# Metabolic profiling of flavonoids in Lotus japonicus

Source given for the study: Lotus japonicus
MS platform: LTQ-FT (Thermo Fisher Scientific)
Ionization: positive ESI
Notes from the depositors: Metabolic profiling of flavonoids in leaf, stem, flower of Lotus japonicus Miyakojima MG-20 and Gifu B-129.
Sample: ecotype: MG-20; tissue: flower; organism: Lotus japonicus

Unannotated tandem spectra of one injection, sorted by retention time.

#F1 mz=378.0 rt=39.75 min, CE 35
strong (>30%): 309.9
medium (5-30%): 308.0 309.1 310.9

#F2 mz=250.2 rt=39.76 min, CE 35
strong (>30%): 115.1 173.0
medium (5-30%): 101.0 117.1 174.1 175.0 231.0
weak (<5%): 116.1

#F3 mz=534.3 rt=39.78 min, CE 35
strong (>30%): 387.3
medium (5-30%): 388.2 405.1
weak (<5%): 487.0 516.2

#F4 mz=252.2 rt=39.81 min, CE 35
strong (>30%): 207.1
medium (5-30%): 175.0 208.2 211.0
weak (<5%): 117.1 173.1 174.2 195.1 233.1 235.2

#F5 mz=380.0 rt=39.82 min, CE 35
strong (>30%): 311.0 311.9
medium (5-30%): 310.0 313.0

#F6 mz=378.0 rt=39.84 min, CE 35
strong (>30%): 310.0
medium (5-30%): 308.0 309.2 311.0

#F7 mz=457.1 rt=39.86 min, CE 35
strong (>30%): 325.1
medium (5-30%): 155.1 326.1
weak (<5%): 389.0 390.1

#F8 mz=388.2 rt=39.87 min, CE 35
strong (>30%): 231.0 335.0
medium (5-30%): 127.1 213.1 248.3 249.1 317.1 335.9 352.9 371.2

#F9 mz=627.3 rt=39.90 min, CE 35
strong (>30%): 285.2 447.1 609.1
medium (5-30%): 302.9 315.2 440.1 464.2 465.0 608.5
weak (<5%): 607.3

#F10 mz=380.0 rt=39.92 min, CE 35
strong (>30%): 311.1 312.0
medium (5-30%): 310.0 313.0

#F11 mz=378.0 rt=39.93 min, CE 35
strong (>30%): 309.9
medium (5-30%): 309.1 310.9
weak (<5%): 308.0

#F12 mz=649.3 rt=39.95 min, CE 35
strong (>30%): 487.3 605.3
medium (5-30%): 443.3 488.2 606.3 631.3
weak (<5%): 347.1 365.1 421.3 444.4

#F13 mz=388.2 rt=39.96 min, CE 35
strong (>30%): 230.9 335.0
medium (5-30%): 127.0 189.0 213.1 249.0 317.0 336.1 352.9 371.3

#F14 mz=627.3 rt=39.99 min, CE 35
strong (>30%): 285.2 447.2 609.1
medium (5-30%): 303.1 315.1 440.1 464.4 465.0
weak (<5%): 302.4 583.1

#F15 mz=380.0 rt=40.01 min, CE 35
strong (>30%): 311.0 312.0
medium (5-30%): 310.0 313.0

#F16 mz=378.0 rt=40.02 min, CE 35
strong (>30%): 310.0
medium (5-30%): 309.2 311.0
weak (<5%): 307.9

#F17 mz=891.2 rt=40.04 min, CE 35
strong (>30%): 457.1
medium (5-30%): 458.1
weak (<5%): 672.1

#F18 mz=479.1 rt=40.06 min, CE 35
strong (>30%): 333.1
weak (<5%): 438.0

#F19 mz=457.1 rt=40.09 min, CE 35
strong (>30%): 325.0
medium (5-30%): 326.1
weak (<5%): 155.1 397.2

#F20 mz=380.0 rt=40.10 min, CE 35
strong (>30%): 310.9 311.9
medium (5-30%): 309.9 313.0

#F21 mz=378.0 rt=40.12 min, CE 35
strong (>30%): 309.9
medium (5-30%): 308.1 309.2 310.9
weak (<5%): 360.0

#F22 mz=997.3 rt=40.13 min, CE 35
strong (>30%): 403.1 565.1
medium (5-30%): 385.1 566.2
weak (<5%): 386.2 404.2 842.2

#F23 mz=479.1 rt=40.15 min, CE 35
strong (>30%): 333.1
weak (<5%): 333.9

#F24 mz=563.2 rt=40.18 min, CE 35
strong (>30%): 416.9
medium (5-30%): 271.2
weak (<5%): 417.9 474.3 475.3

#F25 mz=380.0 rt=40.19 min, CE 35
strong (>30%): 311.0 312.0
medium (5-30%): 310.0 313.0

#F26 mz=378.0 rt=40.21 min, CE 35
strong (>30%): 309.9
medium (5-30%): 309.1 310.9
weak (<5%): 308.1

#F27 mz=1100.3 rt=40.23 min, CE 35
strong (>30%): 665.3
medium (5-30%): 485.3 506.0 607.3 647.2 668.0 892.3 1043.5 1055.4 1083.5

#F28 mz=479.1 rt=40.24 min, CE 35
strong (>30%): 317.1 333.1
medium (5-30%): 438.0
weak (<5%): 318.1 334.0

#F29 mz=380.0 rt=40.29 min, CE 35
strong (>30%): 311.0 312.0
medium (5-30%): 310.0 313.0

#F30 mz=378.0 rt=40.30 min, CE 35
strong (>30%): 309.9
medium (5-30%): 308.0 309.2 311.0

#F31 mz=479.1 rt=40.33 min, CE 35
strong (>30%): 317.1
medium (5-30%): 333.2 438.0
weak (<5%): 318.1

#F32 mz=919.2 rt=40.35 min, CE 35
strong (>30%): 471.1

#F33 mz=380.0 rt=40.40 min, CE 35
strong (>30%): 311.0 312.0
medium (5-30%): 310.0 313.0

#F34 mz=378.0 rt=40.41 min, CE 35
strong (>30%): 310.0
medium (5-30%): 307.9 309.2 311.1

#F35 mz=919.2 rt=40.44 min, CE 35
strong (>30%): 471.1
weak (<5%): 693.0

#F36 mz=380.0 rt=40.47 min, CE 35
strong (>30%): 310.0 311.0 312.0
medium (5-30%): 313.0

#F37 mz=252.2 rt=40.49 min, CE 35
strong (>30%): 207.1
medium (5-30%): 175.1 208.1
weak (<5%): 117.1 173.1 174.1 195.1 211.1 233.1 235.2

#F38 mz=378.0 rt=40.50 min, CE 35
strong (>30%): 309.9
medium (5-30%): 309.0 311.0
weak (<5%): 307.9

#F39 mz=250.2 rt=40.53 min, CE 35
strong (>30%): 115.0 173.0
medium (5-30%): 101.1 117.1 174.0 175.0
weak (<5%): 116.0 231.0

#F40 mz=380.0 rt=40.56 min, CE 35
strong (>30%): 311.0 312.0
medium (5-30%): 310.0 313.0

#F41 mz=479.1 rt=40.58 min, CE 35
strong (>30%): 317.1
medium (5-30%): 318.0 437.9

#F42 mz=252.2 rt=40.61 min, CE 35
strong (>30%): 207.1
medium (5-30%): 175.0 208.2
weak (<5%): 115.1 173.2 174.1 195.3 211.1 233.1

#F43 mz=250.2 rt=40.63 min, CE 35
strong (>30%): 115.0 173.0
medium (5-30%): 101.0 117.1 174.0 174.9
weak (<5%): 116.2 230.9

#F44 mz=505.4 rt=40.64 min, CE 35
strong (>30%): 271.1 431.2 459.1 485.9 487.1
medium (5-30%): 241.1 414.8 437.8 488.2 494.7

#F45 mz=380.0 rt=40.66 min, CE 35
strong (>30%): 311.0 312.0
medium (5-30%): 310.0 313.0

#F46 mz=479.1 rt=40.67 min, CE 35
strong (>30%): 317.1
medium (5-30%): 318.0

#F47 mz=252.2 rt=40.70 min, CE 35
strong (>30%): 207.0
medium (5-30%): 175.0 208.0
weak (<5%): 115.1 117.1 173.0 174.1 195.2 211.0 233.2

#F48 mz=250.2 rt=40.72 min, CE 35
strong (>30%): 115.0 173.0
medium (5-30%): 101.0 117.1 174.0 175.0 230.9
weak (<5%): 116.2

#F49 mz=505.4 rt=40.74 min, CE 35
strong (>30%): 271.3 459.1 486.1 487.2
medium (5-30%): 342.0 405.2 407.2 438.1 441.0 463.0

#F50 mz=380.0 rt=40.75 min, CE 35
strong (>30%): 311.0 312.0
medium (5-30%): 310.0 313.0

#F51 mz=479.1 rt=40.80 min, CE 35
strong (>30%): 317.1
medium (5-30%): 437.9

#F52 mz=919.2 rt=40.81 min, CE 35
strong (>30%): 471.0
medium (5-30%): 693.1
weak (<5%): 325.1 692.1 694.0

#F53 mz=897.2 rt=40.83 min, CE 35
strong (>30%): 734.4 871.8 877.3 878.4 879.3 880.5
medium (5-30%): 636.5 722.3 733.2 750.0

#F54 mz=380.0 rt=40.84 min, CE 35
strong (>30%): 311.0 312.0
medium (5-30%): 310.0 313.0

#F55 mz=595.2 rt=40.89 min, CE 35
strong (>30%): 303.1 449.0
medium (5-30%): 431.0
weak (<5%): 345.3 450.1 473.1 541.1 553.9 559.0 577.1

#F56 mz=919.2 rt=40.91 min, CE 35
strong (>30%): 471.1
medium (5-30%): 693.0 693.7
weak (<5%): 303.1 325.0 619.1 620.0 692.2

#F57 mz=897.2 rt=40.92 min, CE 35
strong (>30%): 520.4 721.8 729.9 733.5 751.1 831.6 833.5 851.2 877.3 879.3

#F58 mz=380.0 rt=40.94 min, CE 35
strong (>30%): 311.0 311.9
medium (5-30%): 310.0 312.9

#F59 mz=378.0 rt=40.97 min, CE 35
strong (>30%): 310.0
medium (5-30%): 308.0 309.2 311.0

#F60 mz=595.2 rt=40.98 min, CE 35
strong (>30%): 303.1 449.0
medium (5-30%): 431.2 450.1 554.0
weak (<5%): 345.2 433.2 541.1 559.0 577.1

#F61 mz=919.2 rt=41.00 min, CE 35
strong (>30%): 471.1
medium (5-30%): 325.1 692.7
weak (<5%): 619.8 693.6

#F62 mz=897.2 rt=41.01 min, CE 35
strong (>30%): 721.1 733.2 735.3 751.1 852.6 853.4 877.4 878.2 879.3
medium (5-30%): 847.3

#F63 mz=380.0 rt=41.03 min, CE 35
strong (>30%): 311.0 312.0
medium (5-30%): 310.1 313.0

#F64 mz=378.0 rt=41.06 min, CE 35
strong (>30%): 309.9
medium (5-30%): 307.9 309.1 311.1

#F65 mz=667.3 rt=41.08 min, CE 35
strong (>30%): 635.2 636.3
medium (5-30%): 452.2 478.2 496.0 510.2 511.2 617.1 648.2
weak (<5%): 453.3

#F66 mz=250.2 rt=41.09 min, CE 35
strong (>30%): 173.0
medium (5-30%): 101.1 115.0 117.0 174.1 175.1 230.9
weak (<5%): 116.1

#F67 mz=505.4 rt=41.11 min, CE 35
strong (>30%): 271.2 459.2 460.2 486.3
medium (5-30%): 273.1 342.1 446.4 461.2 487.2 488.1

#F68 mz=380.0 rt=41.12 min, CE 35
strong (>30%): 310.9 311.9
medium (5-30%): 310.0 312.9

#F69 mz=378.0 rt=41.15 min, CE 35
strong (>30%): 310.0
medium (5-30%): 308.1 309.3 311.0

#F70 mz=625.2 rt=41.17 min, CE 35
strong (>30%): 331.2

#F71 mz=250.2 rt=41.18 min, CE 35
strong (>30%): 114.9 173.0
medium (5-30%): 101.1 117.0 174.0 175.0
weak (<5%): 115.8 231.1

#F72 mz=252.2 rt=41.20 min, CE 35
strong (>30%): 207.1
medium (5-30%): 175.2 208.1
weak (<5%): 115.0 173.1 174.2 195.1 197.2 233.2

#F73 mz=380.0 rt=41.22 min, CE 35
strong (>30%): 310.9 311.9
medium (5-30%): 310.0 312.9

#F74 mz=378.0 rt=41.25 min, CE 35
strong (>30%): 309.9
medium (5-30%): 309.0 310.9
weak (<5%): 307.9

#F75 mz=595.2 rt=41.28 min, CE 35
strong (>30%): 301.1 433.1
medium (5-30%): 287.3 317.2 414.3 415.3 432.2 434.1 576.2 577.2

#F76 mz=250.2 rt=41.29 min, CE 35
strong (>30%): 115.0 173.0
medium (5-30%): 101.1 117.0 174.0 175.0 231.0
weak (<5%): 116.1

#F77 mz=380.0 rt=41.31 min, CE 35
strong (>30%): 311.1 312.0
medium (5-30%): 310.0 313.1

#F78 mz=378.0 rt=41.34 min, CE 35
strong (>30%): 310.0
medium (5-30%): 308.0 309.2 311.0

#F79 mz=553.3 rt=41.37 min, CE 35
strong (>30%): 287.1 305.1 516.9 534.8
medium (5-30%): 311.1 324.2 391.2 494.8 498.7 542.3

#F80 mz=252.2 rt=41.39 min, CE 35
strong (>30%): 207.1
medium (5-30%): 174.1 175.1 208.1
weak (<5%): 115.0 117.1 173.0 211.0 244.2

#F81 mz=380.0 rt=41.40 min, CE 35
strong (>30%): 311.0 312.0
medium (5-30%): 310.0 312.9

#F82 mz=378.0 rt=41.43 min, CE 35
strong (>30%): 310.0
medium (5-30%): 309.2 311.0
weak (<5%): 308.0

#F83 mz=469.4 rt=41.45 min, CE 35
strong (>30%): 306.0 339.1
medium (5-30%): 235.3 287.3 305.0 381.2 395.2 402.0 402.7 451.3

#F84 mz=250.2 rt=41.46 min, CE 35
strong (>30%): 115.0 173.0
medium (5-30%): 117.1 174.1 175.0 230.9
weak (<5%): 101.1 116.1

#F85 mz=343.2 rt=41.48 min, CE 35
strong (>30%): 181.2 327.1
medium (5-30%): 274.0 276.0 324.3 325.2
weak (<5%): 249.0 296.0 314.0 332.9

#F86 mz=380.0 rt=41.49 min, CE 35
strong (>30%): 311.0 312.0
medium (5-30%): 310.0 313.1

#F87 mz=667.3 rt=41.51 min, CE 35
strong (>30%): 510.1 635.2 636.3
medium (5-30%): 452.3 478.2 496.0 511.2 617.1
weak (<5%): 618.3 649.2

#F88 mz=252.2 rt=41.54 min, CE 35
strong (>30%): 207.1
medium (5-30%): 175.0 208.1
weak (<5%): 115.1 117.1 173.0 174.1 195.2 233.1 235.0

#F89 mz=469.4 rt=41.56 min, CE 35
strong (>30%): 235.3 293.1 306.1 339.0 451.2
medium (5-30%): 305.2 325.0 452.2 459.1 460.1

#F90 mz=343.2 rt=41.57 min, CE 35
strong (>30%): 181.1 274.0 327.2
medium (5-30%): 276.0 297.2 313.7 324.2 325.2
weak (<5%): 163.2 321.0

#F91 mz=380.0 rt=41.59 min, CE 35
strong (>30%): 310.9 311.9
medium (5-30%): 309.9 312.9

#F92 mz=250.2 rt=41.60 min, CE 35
strong (>30%): 115.0 173.0
medium (5-30%): 117.1 174.0 175.0 230.9
weak (<5%): 101.0 116.3

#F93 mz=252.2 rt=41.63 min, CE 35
strong (>30%): 207.0
medium (5-30%): 175.0 208.0
weak (<5%): 115.0 117.0 173.0 174.1 195.1 233.2 235.1

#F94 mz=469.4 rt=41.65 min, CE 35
strong (>30%): 235.2 306.2 309.2 325.1 339.1 425.0 450.2 451.3 458.9
medium (5-30%): 295.2

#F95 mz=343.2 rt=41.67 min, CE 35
strong (>30%): 327.1
medium (5-30%): 181.2 274.0 275.1 276.0 324.1 325.2
weak (<5%): 249.0 313.9 323.1

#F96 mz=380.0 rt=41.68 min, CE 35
strong (>30%): 311.0 312.0
medium (5-30%): 310.0 312.9

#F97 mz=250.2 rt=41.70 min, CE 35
strong (>30%): 115.0 173.0
medium (5-30%): 101.1 117.0 174.1 175.0 231.0
weak (<5%): 116.1 133.1

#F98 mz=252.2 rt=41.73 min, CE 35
strong (>30%): 207.1
medium (5-30%): 175.2 208.1
weak (<5%): 117.0 173.1 174.1 195.1 210.1 211.1 235.1

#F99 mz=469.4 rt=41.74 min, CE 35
strong (>30%): 235.1 295.1 306.1 325.1 425.2 427.1 449.9 451.1 452.1 453.2

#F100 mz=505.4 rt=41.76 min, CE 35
strong (>30%): 271.3 487.2
medium (5-30%): 430.6 431.4 458.1 459.1 460.3 463.0 486.2 488.3
